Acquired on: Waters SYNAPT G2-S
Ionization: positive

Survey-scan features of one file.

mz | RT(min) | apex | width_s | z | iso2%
702.549 | 9.00 | 3.2e2 | 9 | - | -
570.457 | 9.02 | 6.0e3 | 4 | 1 | -
256.263 | 9.02 | 3.1e3 | 3 | - | -
411.394 | 9.02 | 7.6e2 | 7 | - | -
489.210 | 9.02 | 7.4e2 | 19 | 1 | -
909.712 | 9.02 | 7.1e2 | 20 | - | -
377.170 | 9.02 | 6.8e2 | 10 | - | -
482.405 | 9.04 | 6.0e3 | 3 | 1 | -
337.235 | 9.04 | 2.3e3 | 3 | - | -
465.379 | 9.04 | 1.7e3 | 6 | 1 | -
509.404 | 9.04 | 7.2e2 | 8 | - | -
539.378 | 9.04 | 6.4e2 | 36 | - | -
533.311 | 9.04 | 5.8e2 | 28 | - | -
510.403 | 9.04 | 5.6e2 | 7 | - | -
503.334 | 9.04 | 5.3e2 | 6 | - | -
547.360 | 9.04 | 4.7e2 | 5 | - | -
391.279 | 9.04 | 4.2e2 | 5 | - | -
395.203 | 9.04 | 3.6e2 | 6 | - | -
438.379 | 9.06 | 4.6e3 | 4 | - | -
311.255 | 9.06 | 3.9e3 | 4 | - | -
355.282 | 9.06 | 2.4e3 | 5 | - | -
333.300 | 9.06 | 2.3e3 | 4 | - | -
901.417 | 9.06 | 2.2e3 | 3 | - | -
896.460 | 9.06 | 2.2e3 | 3 | - | -
171.138 | 9.06 | 1.7e3 | 9 | - | -
151.097 | 9.06 | 1.7e3 | 4 | - | -
371.254 | 9.06 | 1.4e3 | 4 | - | -
441.261 | 9.06 | 1.4e3 | 6 | - | -
133.086 | 9.06 | 7.9e2 | 4 | - | -
459.308 | 9.06 | 7.6e2 | 6 | - | -
506.317 | 9.06 | 5.4e2 | 18 | - | -
239.149 | 9.06 | 4.3e2 | 13 | - | -
687.553 | 9.06 | 3.3e2 | 10 | - | -
343.073 | 9.07 | 5.1e2 | 10 | - | -
437.288 | 9.07 | 4.7e2 | 11 | - | -
337.104 | 9.07 | 3.6e2 | 90 | - | -
453.261 | 9.07 | 3.4e2 | 8 | - | -
839.288 | 9.07 | 3.3e2 | 19 | - | -
270.279 | 9.09 | 4.3e3 | 4 | - | -
788.604 | 9.09 | 1.2e3 | 5 | 1 | -
